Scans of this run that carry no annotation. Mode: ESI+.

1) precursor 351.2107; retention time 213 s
strong (>30%): 351.2156
medium (5-30%): 97.0628 121.0639 123.0771 164.0391 189.0503 189.1301 203.0748 204.0952 213.1918 215.1260 216.1502 221.1486 253.1317 257.9756 293.1815 303.1756 309.0831 332.2010 333.1194 333.2962 349.1781
weak (<5%): 166.0849 275.2039 317.1556 333.2148 335.1377

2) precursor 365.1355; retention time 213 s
strong (>30%): 167.1773 175.0757 200.0985 207.0999 349.1910 363.2094 365.1325
medium (5-30%): 127.0999 193.1248 202.1069 234.1550 235.1696 251.1192 257.1588 267.1644 285.2030 309.1712 335.1279 345.2128 347.1742 347.2377 353.1205 363.1800

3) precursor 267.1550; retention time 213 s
strong (>30%): 267.1523
medium (5-30%): 154.0908 163.0647 168.1147 175.1526 185.1210 231.1384 232.1373 239.1374 249.1471 259.0542 263.0717 265.1356 265.2454

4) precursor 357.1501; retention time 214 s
strong (>30%): 357.1493
medium (5-30%): 97.1011 135.0825 155.1121 159.0813 166.0865 211.1369 216.1216 227.0432 261.1177 319.1967 326.1114 327.2305 338.1772 355.1670 355.2197
weak (<5%): 219.1015

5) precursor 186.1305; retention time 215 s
strong (>30%): 167.1073 186.1304
medium (5-30%): 75.0257 107.0891 109.0967 125.0857 145.1067 149.0973 161.0923 163.1099 164.1213 165.1206 169.1259 181.1252
weak (<5%): 141.0904

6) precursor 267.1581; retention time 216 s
strong (>30%): 141.1239 143.1024 173.1959 185.1241 207.1369 208.0716 209.1141 211.0848 249.1443 249.1806 250.1539 265.1337
medium (5-30%): 172.8784

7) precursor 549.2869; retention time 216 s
strong (>30%): 549.2849
medium (5-30%): 111.0442 129.0502 151.0601 153.0526 177.1128 191.0722 207.0633 223.0716 228.1407 229.9124 230.1517 235.1308 246.0633 267.0831 298.0846 306.2237 313.1148 319.9323 325.1548 329.1944 335.1792 338.1181 340.1326 357.1337 379.1249 503.2878 529.2848

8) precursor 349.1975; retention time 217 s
strong (>30%): 349.1985
medium (5-30%): 85.0657 87.0446 89.0576 123.0407 129.0549 167.0731 185.1337 193.1239 198.1408 207.1272 225.1138 231.1753 239.1280 265.1463 276.1681 285.1323 303.1843 321.1296 333.2033 347.1762 347.2510

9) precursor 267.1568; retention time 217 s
strong (>30%): 109.0976 125.0949 164.9666 166.0829 167.1084 173.0938 188.0355 195.1439 205.0839 207.0633 217.0739 248.0926 249.1112 249.1512 250.1866 251.1736
medium (5-30%): 123.1133 196.0813 252.0615

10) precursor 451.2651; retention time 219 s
strong (>30%): 233.0719 451.2584
medium (5-30%): 99.0439 101.0568 103.0755 126.1086 129.0456 131.0711 133.0852 177.1240 217.1030 236.1419 243.1209 245.1400 249.1622 251.1283 263.1284 267.1270 278.1349 289.1798 293.2093 313.2068 326.1161 334.1284 335.1652 431.2645 433.2646 449.2512

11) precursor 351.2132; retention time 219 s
strong (>30%): 349.1979
medium (5-30%): 94.0685 103.0517 109.0615 149.1273 153.0876 159.1058 177.0543 189.1289 191.0654 191.1066 193.1264 211.9572 213.0830 233.1613 251.1080 263.1526 264.0977 275.1669 298.0723 307.1823 329.3367 332.1916 333.1674 333.2104 334.2109 335.2216 349.1581

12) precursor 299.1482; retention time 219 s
strong (>30%): 134.0670 139.0677 163.0759 167.0654 175.1429 180.0736 193.0935 198.1861 237.2282 239.2368 281.1465 282.1509
medium (5-30%): 182.0784 257.2414 297.1662

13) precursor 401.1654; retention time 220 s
strong (>30%): 112.0615 123.1187 165.0863 167.0716 167.1067 171.1172 183.0981 209.0818 217.0836 219.0966 231.1159 235.1348 240.0513 246.0570 247.0931 259.1311 261.0807 267.1647 275.0699 292.1029 326.2219 330.1097 330.1671 339.1262 367.2111 383.1487 399.1788 399.2005

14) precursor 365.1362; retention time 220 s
strong (>30%): 165.0906 175.0772 184.0706 185.1335 218.1230 225.1085 233.1564 243.0968 251.1255 265.1391 293.1084 349.2141 363.1788 363.2128 363.2565
medium (5-30%): 123.0803 167.0695 181.0838 239.0891 301.1814 307.1084 307.1811 326.0279 329.2136 347.1847 348.1774 349.2492 362.3807

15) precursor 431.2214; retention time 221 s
strong (>30%): 89.0566 133.0854 177.1128
medium (5-30%): 99.0449 148.9581 155.0978 163.0728 164.0804 224.0976 227.0930 229.0802 243.1090 244.1384 267.1725 271.1635 272.1155 275.1982 293.2090 309.1888 311.1910 329.2023 331.2186 372.2333 373.2428 377.2354 385.1711 395.1625 395.2757

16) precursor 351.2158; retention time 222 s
strong (>30%): 349.1952 351.2124
medium (5-30%): 99.0422 176.0991 179.1453 185.0789 186.1045 194.1302 209.1872 227.0690 228.1829 255.1334 265.1285 283.1797 290.0775 293.1333 294.1645 300.1870 307.1100 328.1679 331.1916 334.1671 349.1548
weak (<5%): 211.1303 263.1552 307.0953 318.1378 335.1769

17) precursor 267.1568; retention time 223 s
strong (>30%): 267.1557
medium (5-30%): 98.9754 127.1115 139.1080 151.1094 160.1232 161.0617 167.1061 187.1205 191.1054 207.1066 248.1361 249.1360 250.0899 251.2308
weak (<5%): 250.1517

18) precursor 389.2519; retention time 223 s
strong (>30%): 389.2500
medium (5-30%): 151.0720 167.0299 194.0459 207.0583 207.1396 245.0047 245.0622 277.0815 289.1798 295.0870 318.2177 334.1826 337.2375 358.1282 387.0510 387.1508 387.2347
weak (<5%): 213.1100 275.1049 339.1267 372.1547

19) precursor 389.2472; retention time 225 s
strong (>30%): 389.2482
medium (5-30%): 149.0230 155.0664 163.0699 165.0951 193.0484 227.1413 245.0582 251.1656 273.1600 276.0829 279.1272 293.2102 333.1674 352.0957 369.2579 370.2642 371.1216 387.1468
weak (<5%): 247.0949 261.0211 284.1411 331.1446 353.2302

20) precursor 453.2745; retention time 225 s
strong (>30%): 89.0598 133.0837 215.1239 451.2628 453.2791
medium (5-30%): 162.1299 173.1139 178.9986 199.1324 200.1296 213.0660 219.1237 232.1249 237.0991 243.0569 251.1344 253.1370 261.1451 283.1469 295.1693 297.1613 345.1700 347.1774 389.2687 394.2653 435.2460 451.1283 451.3136

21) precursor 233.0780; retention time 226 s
strong (>30%): 233.0812
medium (5-30%): 129.0283 153.0890 165.0631 193.9734 215.1249 217.1578
weak (<5%): 184.0867 217.1352

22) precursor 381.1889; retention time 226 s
strong (>30%): 379.2135 381.1912
medium (5-30%): 79.0487 159.1159 161.1250 177.1126 227.1534 228.1364 244.1318 253.1855 267.0046 267.1513 283.1743 285.1415 293.1809 305.0043 309.9705 313.1432 325.2402 361.2051 362.2602
weak (<5%): 189.1185 309.1425

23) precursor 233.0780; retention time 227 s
strong (>30%): 233.0812
medium (5-30%): 92.9568 109.0983 134.0609 173.1135

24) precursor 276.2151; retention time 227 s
strong (>30%): 276.2173
medium (5-30%): 87.0425 95.0829 97.0993 99.0442 113.0987 187.0993 195.0934 197.1154 214.1804 215.1299 219.1012 241.1789 257.2597
weak (<5%): 214.9394 257.1869

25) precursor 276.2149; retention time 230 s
strong (>30%): 276.2122
medium (5-30%): 87.0399 137.1293 190.1767 213.1099 216.0209 223.1476 237.1110 240.0495
weak (<5%): 148.9827

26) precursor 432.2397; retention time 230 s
strong (>30%): 432.2409
medium (5-30%): 83.0838 105.0663 133.0848 143.1076 167.1083 173.1183 175.0995 185.1200 203.1451 225.0123 229.1015 240.1074 241.1189 243.1582 245.1404 249.1230 251.1519 271.1120 278.0808 304.1114 337.0492 353.1150 397.1272 397.2555 413.2729 414.2347 430.2196

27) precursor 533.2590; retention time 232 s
strong (>30%): 89.0579 133.0835 177.1123 221.1334
medium (5-30%): 87.0443 103.0397 113.0566 117.0890 158.0922 168.1079 178.1271 183.1078 185.1297 199.0739 207.1128 210.1167 211.1433 219.1159 226.1298 251.1627 263.1399 309.1730 377.2475 397.2456 407.1882 475.2455 475.3245 531.1755

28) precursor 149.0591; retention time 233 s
strong (>30%): 149.0575
medium (5-30%): 149.0967
weak (<5%): 149.0205

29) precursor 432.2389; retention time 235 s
strong (>30%): 89.0585 133.0867 177.1171 432.2447
medium (5-30%): 107.0739 113.0635 151.0925 155.0774 164.1004 173.1300 175.0933 189.1303 199.1447 222.1404 225.1076 233.0721 240.1075 246.1237 249.1396 265.1680 283.1809 286.1215 293.2031 307.0893 347.2189 414.2404 417.2193 430.2997

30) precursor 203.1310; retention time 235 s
strong (>30%): 125.0996 203.1333
medium (5-30%): 97.0616 117.0740 125.0736 126.1073 135.0917 154.0906 174.1364 186.1093 187.1289 189.1021
weak (<5%): 185.1038

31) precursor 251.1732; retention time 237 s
strong (>30%): 109.1046 112.0634 126.1054 169.1287 173.1460 187.1627 207.1438 235.2289 246.1157

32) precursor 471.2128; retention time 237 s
strong (>30%): 89.0633 133.0912 166.0658 177.1181 267.0820 309.0184 309.1364 310.1269 310.1668 311.1545
medium (5-30%): 107.0550 137.1403 138.0683 146.0974 155.0692 172.0617 175.0756 177.0756 178.0912 178.1131 210.0563 236.0663 255.1003 262.1684 283.1383 309.0852 469.1634 469.2108

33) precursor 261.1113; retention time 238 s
strong (>30%): 261.1141
medium (5-30%): 104.0620 183.0800 196.9204 200.1210 209.1387 245.1538 246.1475 246.1663
weak (<5%): 187.0999

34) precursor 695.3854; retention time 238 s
strong (>30%): 695.3830
medium (5-30%): 91.0623 95.0798 117.0702 127.0732 129.0728 133.1023 161.0965 173.0999 183.1186 194.1169 214.1200 237.1535 245.1602 247.1211 265.1653 287.1545 291.1928 305.1439 321.1867 351.2011 362.2025 393.2171 693.3818
weak (<5%): 155.0700 191.0883 275.1566 409.2355

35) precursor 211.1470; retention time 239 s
strong (>30%): 99.0690 122.1045 149.0621 171.0582
medium (5-30%): 137.1020 167.0759 193.1569

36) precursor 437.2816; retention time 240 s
strong (>30%): 435.2438 437.2873
medium (5-30%): 96.0794 111.0797 121.1021 127.0782 128.1106 153.0901 183.1376 199.1365 199.1831 218.0966 229.1474 248.0936 269.1421 270.1303 282.1383 287.1957 322.1185 329.1766 331.1557 335.1959 336.1394 399.1945 400.2573 414.0938 419.2202 431.1055

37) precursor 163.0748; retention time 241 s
strong (>30%): 163.0722
medium (5-30%): 105.0312 131.0449

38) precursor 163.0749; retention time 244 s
strong (>30%): 105.0341 163.0748

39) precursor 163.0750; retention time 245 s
strong (>30%): 93.0627 105.0318
medium (5-30%): 107.0731 123.0818

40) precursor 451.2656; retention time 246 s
strong (>30%): 335.1794 451.2628
medium (5-30%): 125.0979 133.0871 155.0709 167.0674 177.1136 195.1206 200.1325 207.1066 225.1174 228.1308 251.1302 253.1435 292.1394 309.1652 342.2540 345.2246 349.1953 351.1455 353.2164 354.1656 354.2473 391.1950 394.2350 433.2466 449.2484 449.2975

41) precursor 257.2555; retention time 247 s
strong (>30%): 212.1999 257.2584
medium (5-30%): 95.0847 99.0785 105.0315 109.0991 111.0818 117.0878 137.1278 158.0830 163.0755 197.0080 209.0670 211.1794 239.1242
weak (<5%): 154.1310 213.2085

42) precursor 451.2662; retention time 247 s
strong (>30%): 449.2594 451.2662
medium (5-30%): 96.0882 115.0738 125.0641 133.0828 174.0745 177.1107 178.0987 233.0777 251.1328 254.1367 269.2190 273.0764 290.1772 291.1404 309.1578 310.1726 335.1913 359.1557 377.1813 407.1687 431.2552 433.2512 434.2713 449.2136
weak (<5%): 293.1222 307.1814

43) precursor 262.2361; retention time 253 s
strong (>30%): 262.2338
medium (5-30%): 214.2189
weak (<5%): 187.1143 189.0909 194.1062 200.2020 221.0742 227.1605 245.1655 260.2127

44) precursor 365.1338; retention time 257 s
strong (>30%): 363.2145 365.1333
medium (5-30%): 109.0614 109.1021 126.0486 167.0708 168.0750 170.0118 197.0811 209.1132 223.0996 226.0945 246.1058 249.1511 251.1283 263.0304 305.1692 331.2721 333.1969 345.2231 346.1280 363.1845 363.2585
weak (<5%): 175.1441

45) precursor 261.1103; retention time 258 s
strong (>30%): 183.1037 216.1453 219.1151 237.9508 243.1531 259.0916

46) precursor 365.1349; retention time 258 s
strong (>30%): 365.1385
medium (5-30%): 81.0716 135.1151 145.1021 167.0675 187.1086 207.0956 230.1980 233.0182 233.0762 251.0426 255.0689 323.1445 341.2437 363.1747 363.2433

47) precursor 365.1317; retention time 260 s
strong (>30%): 365.1346
medium (5-30%): 95.0445 119.0826 123.0013 163.1140 167.0654 176.1477 195.0968 264.1656 301.0966 322.2025 329.2044 349.1971 363.1759 363.3077
weak (<5%): 181.0643 275.2032 293.1342

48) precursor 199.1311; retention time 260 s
strong (>30%): 111.0404 111.0947 125.0943 135.0806 139.1051 153.0852 163.0772 171.0970 171.1284 175.9694 199.1281
medium (5-30%): 139.0770

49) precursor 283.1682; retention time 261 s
strong (>30%): 107.0479 108.0526 171.1219 189.1273 243.2284 263.0782 265.1402
medium (5-30%): 97.1049 147.0825 149.1325 153.1580 157.1214 161.1020 187.0550 188.1158 218.1150 226.1007 247.2349 263.2320 265.2515 266.1667 267.1549 268.1758 281.1421 281.2017

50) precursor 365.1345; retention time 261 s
strong (>30%): 365.1337
medium (5-30%): 97.0644 153.0916 157.0311 164.0800 167.0713 173.1324 175.0951 191.1243 199.0632 211.1662 220.1242 230.1566 245.1567 249.0555 251.1496 251.1717 261.1910 274.1436 279.1544 305.2131 306.1370 313.2105 347.2205 363.1316 363.1818 363.2211 363.2438

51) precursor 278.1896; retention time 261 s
strong (>30%): 111.0429 178.1022 196.1070 217.1343 231.0398 233.1294 239.0698 243.1503 259.1681 260.1670

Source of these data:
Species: Homo sapiens
Acquired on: maXis
Preparation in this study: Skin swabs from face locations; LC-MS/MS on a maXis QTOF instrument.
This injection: material: facial skin swab; treatment: Colgate facial cleanser; time: day 1, 4 hours after first use
Dataset: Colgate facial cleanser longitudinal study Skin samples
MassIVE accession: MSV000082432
